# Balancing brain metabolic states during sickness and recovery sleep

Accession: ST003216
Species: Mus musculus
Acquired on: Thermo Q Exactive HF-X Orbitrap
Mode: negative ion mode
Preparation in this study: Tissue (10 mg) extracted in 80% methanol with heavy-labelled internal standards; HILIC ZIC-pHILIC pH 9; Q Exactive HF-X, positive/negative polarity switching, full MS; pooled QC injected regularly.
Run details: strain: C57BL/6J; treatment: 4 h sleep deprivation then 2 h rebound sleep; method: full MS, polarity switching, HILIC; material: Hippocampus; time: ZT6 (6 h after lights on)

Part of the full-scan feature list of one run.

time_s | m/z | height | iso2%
1139 | 73.029 | 2.5e6 | -
1139 | 374.878 | 1.7e6 | -
1139 | 179.056 | 1.5e6 | -
1140 | 109.041 | 7.1e5 | -
1144 | 94.993 | 9.0e5 | -
1145 | 134.047 | 1.4e6 | -
1148 | 73.029 | 2.3e6 | -
1148 | 179.056 | 1.5e6 | -
1148 | 101.024 | 7.4e5 | -
1148 | 96.960 | 3.3e5 | -
1150 | 196.939 | 2.8e6 | -
1150 | 84.009 | 1.5e6 | -
1153 | 121.029 | 4.3e6 | -
1153 | 138.020 | 3.9e6 | -
1153 | 87.045 | 3.3e6 | -
1153 | 234.923 | 3.0e6 | -
1153 | 73.029 | 2.6e6 | -
1153 | 252.934 | 1.3e6 | -
1153 | 330.911 | 4.9e5 | -
1153 | 394.884 | 3.4e5 | -
1156 | 265.148 | 2.0e6 | 5
1156 | 325.184 | 7.9e5 | -
1156 | 311.168 | 7.4e5 | -
1156 | 339.200 | 3.6e5 | -
1158 | 255.233 | 2.6e6 | -
1160 | 101.061 | 4.1e6 | -
1160 | 264.160 | 4.0e5 | -
1160 | 235.121 | 3.2e5 | -
1161 | 194.906 | 2.1e6 | -
1161 | 166.994 | 1.2e6 | -
1161 | 205.160 | 7.9e5 | -
1161 | 102.056 | 7.8e5 | -
1161 | 170.997 | 3.8e5 | -
1162 | 121.029 | 4.3e6 | -
1162 | 89.024 | 1.8e6 | -
1163 | 101.061 | 4.3e6 | -
1163 | 248.973 | 1.2e6 | -
1163 | 105.936 | 4.3e5 | -
1163 | 233.191 | 3.4e5 | -
1164 | 73.029 | 2.6e6 | -
1165 | 116.928 | 3.9e6 | -
1165 | 112.985 | 7.1e5 | -
1166 | 121.029 | 4.3e6 | -
1166 | 101.061 | 4.2e6 | -
1168 | 172.958 | 7.4e5 | -
1168 | 195.906 | 3.9e5 | -
1169 | 116.928 | 4.3e6 | -
1169 | 194.906 | 2.6e6 | -
1169 | 85.029 | 7.2e5 | -
1172 | 141.011 | 4.7e5 | 34
1173 | 121.029 | 4.3e6 | -
1174 | 112.052 | 2.9e6 | -
1174 | 73.029 | 2.6e6 | -
1174 | 165.041 | 6.5e5 | -
1174 | 86.975 | 5.6e5 | -
1176 | 166.994 | 1.1e6 | -
1177 | 135.945 | 1.3e6 | -
1177 | 93.001 | 9.5e5 | -
1178 | 93.034 | 4.4e6 | -
1178 | 116.928 | 4.3e6 | -
1178 | 87.045 | 3.5e6 | -
1178 | 96.970 | 2.5e6 | -
1178 | 78.959 | 7.3e5 | -
1178 | 272.883 | 5.0e5 | -
1178 | 76.970 | 3.7e5 | -
1181 | 121.029 | 4.4e6 | -
1181 | 143.108 | 3.7e6 | -
1181 | 255.233 | 2.1e6 | -
1182 | 85.029 | 8.3e5 | -
1182 | 351.311 | 7.8e5 | -
1184 | 101.061 | 4.5e6 | -
1184 | 166.994 | 1.1e6 | -
1184 | 102.056 | 7.1e5 | -
1184 | 182.964 | 6.8e5 | -
1184 | 76.970 | 3.9e5 | -
1185 | 73.029 | 2.7e6 | -
1185 | 179.056 | 1.2e6 | -
1185 | 233.872 | 7.2e5 | -
1186 | 112.052 | 2.9e6 | -
1186 | 95.980 | 4.6e5 | -
1187 | 135.945 | 1.6e6 | -
1188 | 137.940 | 6.8e5 | -
1189 | 116.928 | 4.2e6 | -
1189 | 129.092 | 2.7e6 | -
1189 | 85.029 | 7.9e5 | -
1190 | 93.034 | 4.5e6 | -
1190 | 101.061 | 4.5e6 | -
1190 | 121.029 | 4.5e6 | -
1190 | 87.045 | 3.6e6 | -
1190 | 138.020 | 3.6e6 | -
1190 | 174.041 | 2.5e6 | -
1190 | 255.233 | 2.3e6 | -
1190 | 166.994 | 1.1e6 | -
1190 | 117.929 | 4.5e5 | -
1192 | 157.123 | 4.8e6 | -
1192 | 179.056 | 1.1e6 | -
1192 | 165.041 | 6.4e5 | -
1193 | 143.108 | 3.5e6 | -
1193 | 73.029 | 2.7e6 | -
1193 | 151.040 | 1.6e6 | -
1193 | 93.001 | 8.2e5 | -
1194 | 182.964 | 6.8e5 | -
1195 | 101.061 | 4.2e6 | -
1195 | 138.019 | 3.5e6 | -
1196 | 93.034 | 4.3e6 | -
1196 | 116.928 | 3.7e6 | -
1196 | 194.906 | 1.9e6 | -
1201 | 112.052 | 2.7e6 | -
1201 | 96.970 | 2.5e6 | -
1202 | 101.061 | 4.4e6 | -
1205 | 121.029 | 4.4e6 | -
1207 | 102.056 | 5.2e5 | -
1208 | 165.041 | 6.4e5 | -
1209 | 93.034 | 4.4e6 | -
1209 | 78.959 | 5.6e5 | -
1210 | 121.029 | 4.4e6 | -
1210 | 112.052 | 2.6e6 | -
1210 | 96.970 | 2.4e6 | -
1213 | 116.928 | 3.8e6 | -
1213 | 143.108 | 3.7e6 | -
1213 | 138.020 | 3.5e6 | -
1213 | 255.233 | 2.6e6 | -
1213 | 106.041 | 2.2e6 | -
1213 | 179.056 | 9.8e5 | -
1213 | 85.029 | 7.4e5 | -
1213 | 107.036 | 3.2e5 | -
1213 | 91.030 | 3.2e5 | -
1213 | 132.057 | 3.1e5 | -
1215 | 133.014 | 6.6e5 | -
1218 | 121.029 | 4.4e6 | -
1218 | 115.040 | 9.8e5 | -
1219 | 112.052 | 2.8e6 | -
1219 | 73.029 | 2.7e6 | -
1219 | 179.056 | 9.9e5 | -
1220 | 106.041 | 2.1e6 | -
1223 | 171.139 | 1.8e6 | -
1223 | 84.009 | 1.1e6 | -
1224 | 166.994 | 1.1e6 | -
1224 | 85.029 | 8.4e5 | -
1225 | 87.045 | 3.7e6 | -
1227 | 174.041 | 3.4e6 | -
1227 | 165.041 | 6.9e5 | -
1232 | 121.029 | 4.4e6 | -
1232 | 93.034 | 4.3e6 | -
1232 | 219.175 | 3.3e6 | -
1232 | 112.052 | 2.4e6 | -
1232 | 96.970 | 2.3e6 | -
1232 | 182.964 | 7.6e5 | -
1235 | 101.061 | 4.6e6 | -
1236 | 174.041 | 3.4e6 | -
1236 | 106.041 | 2.4e6 | -
1236 | 129.039 | 5.1e5 | -
1240 | 199.170 | 1.0e6 | -
1241 | 255.233 | 3.0e6 | -
1242 | 87.045 | 3.7e6 | -
1242 | 182.964 | 7.5e5 | -
1246 | 91.030 | 3.0e5 | -
1247 | 93.034 | 4.3e6 | -
1247 | 87.045 | 3.8e6 | -
1247 | 143.108 | 3.6e6 | -
1247 | 126.031 | 8.0e5 | -
1247 | 129.056 | 5.8e5 | -
1247 | 107.036 | 3.7e5 | -
1249 | 166.994 | 1.3e6 | -
1254 | 116.928 | 2.4e6 | -
1255 | 87.045 | 3.7e6 | -
1255 | 85.029 | 9.9e5 | -
1256 | 126.031 | 8.0e5 | -
1257 | 106.041 | 4.1e6 | -
1257 | 219.175 | 3.1e6 | -
1257 | 109.041 | 1.0e6 | -
1257 | 163.062 | 3.6e5 | -
1258 | 87.045 | 3.5e6 | -
1259 | 174.041 | 3.5e6 | -
1259 | 91.030 | 5.1e5 | -
1259 | 132.057 | 4.9e5 | -
1262 | 179.056 | 8.7e5 | -
1263 | 84.009 | 1.3e6 | -
1264 | 101.061 | 4.6e6 | -
1264 | 121.029 | 4.4e6 | -
1264 | 93.034 | 4.3e6 | -
1264 | 138.020 | 3.6e6 | -
1265 | 166.994 | 1.6e6 | -
1266 | 126.031 | 8.8e5 | 7
1267 | 174.041 | 3.3e6 | -
1268 | 121.029 | 4.4e6 | -
1268 | 143.108 | 3.6e6 | -
1268 | 129.092 | 2.8e6 | -
1268 | 96.970 | 2.2e6 | -
1268 | 166.994 | 1.3e6 | -
1270 | 106.041 | 4.1e6 | 1
1270 | 107.036 | 5.4e5 | -
1270 | 120.057 | 3.2e5 | -
1271 | 93.034 | 4.1e6 | -
1272 | 85.029 | 1.1e6 | -
1273 | 101.061 | 4.2e6 | -
1274 | 165.041 | 6.3e5 | -
1276 | 174.041 | 3.4e6 | -
1276 | 112.052 | 2.2e6 | -
1276 | 91.030 | 3.9e5 | -
1278 | 121.029 | 4.6e6 | -
1278 | 87.045 | 3.7e6 | -
1278 | 143.108 | 3.6e6 | -
1278 | 255.233 | 3.3e6 | -
1278 | 129.092 | 2.7e6 | -
1278 | 116.928 | 2.0e6 | -
1278 | 171.139 | 1.7e6 | -
1278 | 166.994 | 1.0e6 | -
1279 | 96.970 | 2.2e6 | -
1280 | 121.029 | 4.3e6 | -
1282 | 84.009 | 1.1e6 | -
1283 | 194.906 | 6.0e5 | -
1288 | 166.994 | 1.2e6 | -
1289 | 87.045 | 3.8e6 | -
1289 | 283.264 | 2.3e6 | -
1289 | 85.029 | 1.1e6 | -
1289 | 109.041 | 8.9e5 | -
1289 | 165.041 | 7.0e5 | -
1289 | 91.030 | 4.5e5 | -
1289 | 107.036 | 4.2e5 | -
1290 | 93.034 | 4.2e6 | -
1290 | 116.928 | 1.9e6 | -
1294 | 101.061 | 4.5e6 | -
1294 | 87.045 | 3.9e6 | -
1294 | 237.124 | 2.2e6 | -
1294 | 84.009 | 1.5e6 | -
1294 | 85.029 | 1.2e6 | -
1294 | 83.025 | 1.1e6 | -
1294 | 132.057 | 3.9e5 | -
1294 | 82.041 | 3.4e5 | -
1295 | 143.108 | 3.6e6 | -
1295 | 255.233 | 3.1e6 | -
1298 | 154.087 | 5.3e5 | -
1301 | 87.045 | 3.6e6 | -
1301 | 126.031 | 9.5e5 | -
1303 | 121.029 | 4.5e6 | -
1303 | 73.029 | 2.7e6 | -
1303 | 96.969 | 2.2e6 | -
1303 | 93.001 | 6.9e5 | -
1304 | 219.175 | 3.3e6 | -
1304 | 116.928 | 1.7e6 | -
1304 | 165.041 | 6.4e5 | -
1311 | 115.040 | 9.9e5 | -
1312 | 91.022 | 4.8e6 | -
1314 | 174.041 | 3.1e6 | -
1315 | 87.045 | 3.5e6 | -
1315 | 96.969 | 2.1e6 | -
1315 | 132.056 | 4.3e5 | -
1317 | 112.985 | 9.5e5 | -
1318 | 101.061 | 4.5e6 | -
1318 | 93.034 | 4.4e6 | -
1318 | 87.045 | 3.8e6 | -
1318 | 138.019 | 3.7e6 | -
1318 | 171.139 | 1.6e6 | -
1318 | 165.041 | 6.2e5 | -
1319 | 121.029 | 4.4e6 | -
1319 | 166.054 | 4.1e6 | -
1319 | 174.041 | 3.1e6 | -
1319 | 116.928 | 1.6e6 | -
1320 | 106.041 | 2.3e6 | -
1323 | 121.029 | 3.9e6 | -
1325 | 93.001 | 6.7e5 | -
1326 | 107.036 | 4.2e5 | -
1327 | 76.970 | 3.3e5 | -
1330 | 106.041 | 2.7e6 | -
1331 | 93.034 | 4.0e6 | -
1331 | 89.024 | 2.3e6 | -
1331 | 151.040 | 1.5e6 | -
1331 | 84.009 | 1.2e6 | -
1333 | 73.029 | 2.5e6 | -
1333 | 126.031 | 8.2e5 | -
1334 | 121.029 | 4.0e6 | -
1336 | 93.034 | 3.7e6 | -
1338 | 105.056 | 4.9e5 | -
1341 | 87.045 | 3.5e6 | -
1342 | 121.029 | 4.3e6 | -
1342 | 93.034 | 4.1e6 | -
1342 | 73.029 | 2.6e6 | -
1342 | 106.041 | 1.8e6 | -
1342 | 116.928 | 1.4e6 | -
1342 | 179.056 | 6.8e5 | -
1342 | 93.001 | 6.6e5 | -
1343 | 151.040 | 1.6e6 | -
1343 | 166.994 | 1.4e6 | -
1343 | 85.029 | 1.1e6 | -
1346 | 87.045 | 3.6e6 | -
1346 | 174.041 | 3.2e6 | -
1346 | 169.098 | 6.6e5 | -
1346 | 75.009 | 4.9e5 | -
1347 | 199.170 | 9.5e5 | -
1351 | 174.041 | 2.9e6 | -
1351 | 73.029 | 2.5e6 | -
1353 | 219.175 | 3.1e6 | -
1353 | 182.964 | 7.9e5 | -
1353 | 93.001 | 6.6e5 | -
1354 | 157.123 | 4.3e6 | -
1354 | 121.029 | 4.1e6 | -
1354 | 255.233 | 2.9e6 | -
1354 | 129.092 | 2.5e6 | -
1354 | 89.024 | 1.7e6 | -
1354 | 126.031 | 7.9e5 | -
1355 | 83.025 | 7.6e5 | -
1355 | 107.036 | 5.0e5 | -
1355 | 91.030 | 3.9e5 | -
1355 | 82.041 | 3.3e5 | -
1358 | 135.945 | 7.6e5 | -
1359 | 166.993 | 1.3e6 | -
1362 | 179.056 | 7.7e5 | -
1364 | 101.061 | 4.4e6 | -
1364 | 93.034 | 4.3e6 | -
1364 | 87.045 | 3.7e6 | -
1364 | 73.029 | 2.6e6 | -
1364 | 89.024 | 2.0e6 | -
1364 | 171.139 | 1.6e6 | -
1364 | 129.056 | 4.5e5 | -
1365 | 84.009 | 1.3e6 | -
1367 | 96.969 | 2.1e6 | -
1368 | 157.123 | 4.3e6 | -
1368 | 219.175 | 3.1e6 | -
1368 | 129.092 | 2.6e6 | -
1368 | 166.993 | 1.3e6 | -
1369 | 151.040 | 1.5e6 | -
1369 | 93.001 | 7.0e5 | -
1376 | 87.045 | 3.6e6 | -
1376 | 143.108 | 3.5e6 | -
1376 | 116.928 | 1.3e6 | -
1382 | 84.009 | 1.2e6 | -
1382 | 199.170 | 1.0e6 | -
1385 | 112.985 | 8.1e5 | -
1386 | 121.029 | 4.0e6 | -
1388 | 101.061 | 4.4e6 | -
1388 | 93.034 | 4.0e6 | -
1388 | 174.041 | 2.9e6 | -
1388 | 151.040 | 1.6e6 | -
1388 | 126.031 | 7.8e5 | -
1389 | 107.036 | 7.5e5 | -
1389 | 101.024 | 6.1e5 | -
1389 | 91.030 | 5.6e5 | -
1389 | 132.057 | 5.3e5 | -
1389 | 120.057 | 4.1e5 | -
1389 | 136.051 | 3.7e5 | -
1389 | 145.052 | 3.4e5 | -
1389 | 121.052 | 3.3e5 | -
1389 | 133.052 | 3.2e5 | -
1391 | 121.029 | 4.2e6 | -
1397 | 126.031 | 7.5e5 | -
1397 | 76.970 | 3.0e5 | -
1398 | 182.964 | 8.0e5 | -
1398 | 165.041 | 5.9e5 | -
1399 | 101.024 | 5.8e5 | -
1400 | 121.029 | 4.2e6 | -
1400 | 132.056 | 4.1e5 | -
1402 | 219.175 | 3.1e6 | -
1402 | 174.041 | 2.7e6 | -
1402 | 237.124 | 2.2e6 | -
1404 | 255.233 | 2.9e6 | -
1404 | 89.024 | 1.7e6 | -
1405 | 138.019 | 3.6e6 | -
1405 | 87.045 | 3.6e6 | -
1405 | 84.009 | 1.3e6 | -
1405 | 115.040 | 9.4e5 | -
1406 | 93.034 | 4.1e6 | -
1406 | 116.928 | 1.1e6 | -
1406 | 129.056 | 4.7e5 | -
1407 | 174.041 | 2.7e6 | -
1408 | 121.029 | 4.0e6 | -
1408 | 107.036 | 1.1e6 | -
1408 | 163.062 | 3.1e5 | -
1409 | 106.041 | 3.5e6 | -
1409 | 132.056 | 5.1e5 | -
1409 | 91.030 | 3.4e5 | -
1412 | 121.029 | 4.1e6 | -
1412 | 87.045 | 3.6e6 | -
1414 | 84.009 | 1.1e6 | -
1414 | 112.985 | 7.5e5 | -
1415 | 174.041 | 2.8e6 | -
1415 | 182.964 | 7.9e5 | -
1418 | 91.022 | 4.7e6 | -
1420 | 121.029 | 4.1e6 | -
1420 | 138.019 | 3.6e6 | -
1421 | 93.034 | 4.1e6 | -
1422 | 121.029 | 3.9e6 | -
1422 | 73.029 | 2.6e6 | -
1422 | 151.040 | 1.6e6 | -
1422 | 107.036 | 1.5e6 | -
1422 | 126.031 | 7.2e5 | -
1422 | 132.056 | 6.2e5 | -
1422 | 121.052 | 5.7e5 | -
1422 | 163.062 | 3.8e5 | -
1422 | 145.052 | 3.5e5 | -
1422 | 134.036 | 3.0e5 | -
1423 | 112.052 | 1.7e6 | -
1423 | 82.041 | 3.1e5 | -
1425 | 121.029 | 4.2e6 | -
1429 | 219.175 | 3.1e6 | -
1429 | 174.041 | 2.6e6 | -
1430 | 126.031 | 7.1e5 | -
1431 | 106.041 | 2.5e6 | -
1432 | 91.022 | 4.7e6 | -
1432 | 121.029 | 4.0e6 | -
